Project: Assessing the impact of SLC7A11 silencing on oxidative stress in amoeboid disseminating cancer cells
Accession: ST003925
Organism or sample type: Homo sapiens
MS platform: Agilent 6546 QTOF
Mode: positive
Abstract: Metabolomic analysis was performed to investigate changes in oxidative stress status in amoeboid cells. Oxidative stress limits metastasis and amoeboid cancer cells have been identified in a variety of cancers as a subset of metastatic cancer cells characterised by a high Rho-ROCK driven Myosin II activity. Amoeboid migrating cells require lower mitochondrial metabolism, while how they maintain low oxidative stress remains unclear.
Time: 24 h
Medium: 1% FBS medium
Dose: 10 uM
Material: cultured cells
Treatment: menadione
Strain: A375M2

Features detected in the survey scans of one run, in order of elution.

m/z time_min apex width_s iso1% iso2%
125.006 3.22 1.2e4 9 - -
219.024 3.22 5.8e3 10 - -
192.023 3.25 2.4e4 6 10 -
405.021 3.25 1.6e4 5 17 -
333.963 3.25 1.4e4 6 10 -
142.947 3.25 9.5e3 11 - -
524.978 3.25 8.9e3 5 - -
596.035 3.25 7.4e3 5 - -
102.054 3.25 6.3e3 6 - -
170.041 3.25 5.6e3 5 - -
203.051 3.27 1.7e4 11 9 -
383.038 3.27 1.1e4 5 - -
355.945 3.27 1.1e4 8 14 -
229.978 3.27 8.8e3 6 - -
271.963 3.29 1.1e4 7 10 47
140.067 3.29 7.0e3 4 - -
119.060 3.34 1.6e4 8 - -
652.048 3.34 1.2e4 6 21 -
125.046 3.34 1.1e4 7 - -
674.030 3.34 9.8e3 6 22 -
426.989 3.35 8.3e3 7 - -
204.086 3.35 5.8e3 6 - -
314.083 3.39 2.4e4 5 15 -
110.059 3.39 8.2e3 9 - -
370.049 3.39 7.1e3 6 - -
271.222 3.40 2.3e4 7 - -
292.101 3.40 1.4e4 5 - -
274.090 3.40 1.3e4 6 - -
198.130 3.40 1.1e4 4 - -
130.049 3.40 8.4e3 5 - -
155.117 3.40 6.1e3 4 - -
113.029 3.42 1.8e4 5 - -
129.065 3.42 7.3e3 4 - -
1014.992 3.44 1.1e4 5 39 -
410.023 3.44 7.9e3 7 - -
376.917 3.44 6.8e3 12 - -
1036.974 3.45 1.5e4 6 31 13
1058.956 3.45 1.2e4 6 22 -
280.897 3.45 9.0e3 10 - -
671.920 3.45 7.0e3 8 - -
1080.936 3.45 6.1e3 7 41 -
661.051 3.47 1.1e4 4 - -
683.033 3.47 1.0e4 5 - -
263.144 3.47 9.8e3 5 - -
639.069 3.47 8.5e3 5 - -
573.945 3.49 3.6e4 7 15 -
154.058 3.49 2.4e4 5 - -
136.047 3.49 1.9e4 4 - -
567.933 3.49 1.5e4 9 16 -
115.049 3.49 1.2e4 5 - -
176.039 3.49 1.0e4 4 - -
705.015 3.49 8.9e3 4 - -
170.031 3.49 8.8e3 5 - -
595.927 3.50 1.7e4 6 17 -
545.951 3.50 1.4e4 9 - -
589.916 3.50 9.9e3 6 16 -
335.093 3.52 2.9e4 5 13 -
357.248 3.52 1.3e4 5 22 -
568.181 3.52 1.1e4 6 21 -
471.997 3.54 2.3e4 4 - -
155.117 3.54 2.1e4 5 13 -
110.059 3.54 1.9e4 7 - -
368.020 3.54 1.9e4 5 - -
200.931 3.54 1.2e4 6 - -
493.980 3.54 1.2e4 4 - -
169.132 3.54 1.2e4 6 - -
141.065 3.54 8.9e3 4 - -
314.963 3.54 5.9e3 4 - -
100.111 3.55 3.4e4 4 - -
126.054 3.55 3.3e4 9 - -
343.232 3.55 3.3e4 6 22 -
348.068 3.55 3.2e4 5 15 -
152.056 3.55 2.5e4 6 - -
523.995 3.55 1.8e4 11 17 -
324.057 3.55 1.3e4 5 - -
211.142 3.55 1.3e4 4 - -
286.174 3.55 8.7e3 3 - -
466.009 3.55 7.0e3 5 - -
444.029 3.55 6.7e3 5 - -
330.057 3.55 6.2e3 6 - -
170.116 3.55 6.1e3 5 - -
637.135 3.55 6.0e3 3 - -
110.070 3.55 6.0e3 9 - -
394.928 3.55 5.8e3 18 - -
708.076 3.57 3.4e4 6 28 -
160.132 3.57 3.0e4 4 - -
545.976 3.57 2.5e4 12 20 -
130.085 3.57 2.0e4 5 - -
524.054 3.57 1.6e4 5 - -
371.227 3.57 1.3e4 4 - -
100.075 3.57 1.2e4 6 - -
119.034 3.57 1.1e4 6 - -
465.982 3.57 1.1e4 6 - -
171.148 3.57 8.9e3 5 - -
702.066 3.57 8.8e3 6 - -
806.051 3.57 8.7e3 5 35 -
361.181 3.57 8.4e3 4 - -
199.106 3.57 8.3e3 5 - -
766.036 3.57 8.0e3 6 - -
102.054 3.57 7.3e3 6 - -
370.279 3.57 7.2e3 7 - -
410.274 3.57 7.0e3 5 - -
101.059 3.57 6.6e3 4 - -
580.015 3.57 6.5e3 5 - -
150.076 3.57 6.2e3 4 - -
602.002 3.57 5.6e3 6 - -
235.117 3.59 3.3e4 4 11 -
567.958 3.59 2.7e4 14 - -
250.092 3.59 2.1e4 6 - -
226.154 3.59 1.4e4 5 - -
150.054 3.59 1.4e4 6 - -
266.185 3.59 1.3e4 6 - -
428.285 3.59 1.3e4 6 33 -
298.095 3.59 1.1e4 5 - -
141.138 3.59 1.0e4 6 - -
297.226 3.59 9.3e3 5 - -
494.295 3.59 8.9e3 5 26 -
828.033 3.59 8.7e3 7 22 -
405.206 3.59 8.0e3 4 - -
293.192 3.59 6.8e3 11 - -
110.096 3.59 6.3e3 5 - -
418.240 3.59 5.8e3 6 - -
323.241 3.59 5.7e3 5 - -
130.141 3.59 5.7e3 9 - -
294.141 3.60 3.2e4 6 15 -
316.123 3.60 3.1e4 5 14 -
115.122 3.60 2.0e4 6 - -
181.096 3.60 1.8e4 5 - -
255.132 3.60 1.4e4 4 - -
229.153 3.60 1.2e4 5 - -
158.116 3.60 9.3e3 7 - -
611.922 3.60 7.4e3 11 128 -
123.116 3.60 7.3e3 6 - -
122.059 3.60 6.5e3 7 - -
249.083 3.60 6.4e3 5 - -
311.242 3.60 6.1e3 5 - -
485.355 3.62 2.1e4 5 30 -
446.081 3.62 7.7e3 5 - -
424.098 3.62 6.3e3 5 - -
206.054 3.62 5.9e3 25 - -
137.046 3.62 5.6e3 7 - -
106.064 3.64 1.9e4 6 - -
589.940 3.64 1.3e4 17 - -
561.942 3.64 1.1e4 21 - -
123.067 3.64 1.1e4 6 - -
330.200 3.64 9.5e3 6 - -
248.148 3.64 7.8e3 4 - -
178.992 3.64 7.2e3 7 - -
200.973 3.65 2.2e4 7 - -
170.080 3.65 1.9e4 6 - -
158.153 3.65 1.9e4 6 - -
137.070 3.65 1.3e4 36 14 -
322.147 3.65 1.2e4 7 - -
583.924 3.65 1.1e4 26 - -
339.200 3.65 8.5e3 8 - -
142.947 3.65 7.0e3 17 - -
320.932 3.65 6.1e3 7 - -
258.143 3.65 6.0e3 12 - -
241.117 3.67 2.8e4 6 14 -
164.929 3.67 2.3e4 18 - -
152.944 3.67 2.2e4 17 - -
130.097 3.67 1.5e4 7 - -
162.973 3.67 1.2e4 10 - -
283.138 3.67 9.3e3 8 - -
180.903 3.67 6.3e3 13 - -
237.133 3.67 6.2e3 9 - -
214.944 3.69 1.3e4 15 - -
154.941 3.69 7.9e3 8 - -
121.943 3.70 8.1e3 18 - -
130.049 3.70 7.7e3 12 - -
401.046 3.70 7.4e3 12 - -
198.967 3.70 6.3e3 15 - -
258.108 3.77 3.6e4 21 - -
162.049 3.77 9.3e3 14 - -
203.051 3.77 8.1e3 22 - -
212.973 3.79 1.3e4 13 - -
379.056 3.79 7.6e3 14 - -
195.002 3.79 7.3e3 12 - -
300.176 3.80 1.8e4 8 - -
341.109 3.80 7.2e3 11 - -
138.963 3.82 1.1e4 18 - -
190.992 3.82 7.0e3 14 - -
136.930 3.84 3.0e4 27 - -
136.966 3.84 2.0e4 19 - -
272.159 3.84 1.2e4 7 23 -
103.005 3.84 5.6e3 21 - -
214.980 3.85 1.7e4 15 20 50
220.018 3.85 1.5e4 10 - -
241.999 3.87 1.9e4 10 10 -
109.991 3.87 7.8e3 15 - -
242.915 3.87 6.3e3 37 - -
170.011 3.90 8.2e3 16 - -
102.942 3.94 7.6e3 13 - -
120.953 3.94 5.9e3 19 - -
132.076 4.02 1.5e4 36 - -
246.933 4.04 5.6e3 18 - -
129.138 4.09 2.5e4 11 - -
236.899 4.10 7.4e3 22 - -
112.111 4.12 2.0e4 12 11 -
273.037 4.14 2.5e4 10 - -
